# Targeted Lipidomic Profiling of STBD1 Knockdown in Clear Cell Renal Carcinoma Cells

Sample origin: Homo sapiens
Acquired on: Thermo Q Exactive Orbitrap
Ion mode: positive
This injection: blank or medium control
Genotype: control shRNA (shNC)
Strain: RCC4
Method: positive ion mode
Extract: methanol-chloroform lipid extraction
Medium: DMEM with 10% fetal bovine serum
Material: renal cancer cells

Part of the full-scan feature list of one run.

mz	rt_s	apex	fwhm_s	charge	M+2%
385.349	473	2.3e4	26	-	-
201.148	473	2.2e4	15	-	-
1058.478	473	2.1e4	11	-	-
242.120	473	1.9e4	13	-	-
258.279	473	1.9e4	11	-	-
202.107	473	1.9e4	13	-	-
442.401	473	1.8e4	13	-	-
372.347	473	1.8e4	16	-	-
223.205	473	1.8e4	13	-	-
266.173	473	1.7e4	12	-	-
336.326	473	1.7e4	16	-	-
854.513	474	2.8e5	10	1	11
804.551	474	2.7e5	7	1	-
738.507	474	2.0e5	8	-	-
346.333	474	1.9e5	7	1	-
843.682	474	1.8e5	7	1	-
763.537	474	1.7e5	7	-	-
1528.079	474	1.7e5	7	1	45
1506.099	474	1.5e5	7	1	44
1550.061	474	1.3e5	7	1	40
299.258	474	1.2e5	8	1	-
780.511	474	1.2e5	8	1	-
922.500	474	1.1e5	10	1	-
758.584	474	1.1e5	7	-	-
844.484	474	9.9e4	10	1	37
848.496	474	9.3e4	10	1	-
829.666	474	8.4e4	7	1	-
610.540	474	6.5e4	7	1	-
916.483	474	5.7e4	10	1	-
787.617	474	5.7e4	5	-	-
912.472	474	5.1e4	10	1	50
773.603	474	5.1e4	7	-	-
768.549	474	4.8e4	7	-	-
502.317	474	4.5e4	10	-	-
424.363	474	4.3e4	75	-	-
990.486	474	4.2e4	10	1	-
984.470	474	4.2e4	8	-	-
516.332	474	4.1e4	15	-	-
820.517	474	3.7e4	24	-	-
276.196	474	3.7e4	15	-	-
871.502	474	3.5e4	10	-	-
686.509	474	3.4e4	8	-	-
802.499	474	3.4e4	8	-	-
488.301	474	3.3e4	10	-	-
285.206	474	3.2e4	24	-	-
863.461	474	3.0e4	7	-	-
884.493	474	2.9e4	8	-	-
777.612	474	2.9e4	6	-	-
234.221	474	2.9e4	36	-	-
980.459	474	2.8e4	13	-	-
760.489	474	2.7e4	7	-	-
281.138	474	2.4e4	23	-	-
352.321	474	2.3e4	15	-	-
754.617	474	2.3e4	19	-	-
325.273	474	2.3e4	15	-	-
571.462	474	2.2e4	26	-	-
227.200	474	2.1e4	28	-	-
902.443	474	2.1e4	8	-	-
206.117	474	1.9e4	16	-	-
208.169	474	1.8e4	15	-	-
223.133	474	1.8e4	16	-	-
258.098	474	1.8e4	33	-	-
474.269	474	1.8e4	13	-	-
399.347	474	1.7e4	11	-	-
417.218	474	1.7e4	13	-	-
651.535	476	2.9e5	8	1	-
526.520	476	1.9e5	8	-	-
740.566	476	1.9e5	6	-	-
928.591	476	1.5e5	7	1	23
1237.824	476	7.0e4	8	1	-
794.570	476	5.5e4	10	1	-
691.575	476	3.5e4	8	-	-
614.410	476	2.7e4	15	-	-
576.418	476	2.5e4	8	-	-
290.211	476	2.5e4	18	-	-
840.614	476	2.3e4	7	-	-
251.164	476	2.3e4	29	-	-
233.153	476	2.2e4	16	-	-
219.211	476	1.8e4	24	-	-
644.495	476	1.8e4	15	-	-
513.420	476	1.7e4	46	-	-
1215.770	477	2.7e5	7	1	36
1210.814	477	2.1e5	7	1	38
1231.744	477	1.9e5	5	1	-
911.565	477	1.1e5	7	-	-
933.546	477	1.1e5	7	1	22
955.529	477	5.8e4	7	-	-
424.897	477	2.7e4	7	-	-
536.166	477	2.2e4	13	-	-
546.401	477	1.9e4	15	-	-
551.504	479	1.1e5	10	1	-
833.518	479	4.0e4	8	-	-
569.598	486	3.6e5	6	1	-
636.496	486	3.2e5	12	1	-
755.556	486	2.7e5	9	-	-
775.549	486	1.9e5	11	-	-
739.528	486	1.9e5	8	-	-
881.513	486	1.6e5	8	-	-
439.213	487	2.5e5	153	-	-
783.516	487	1.7e5	8	-	-
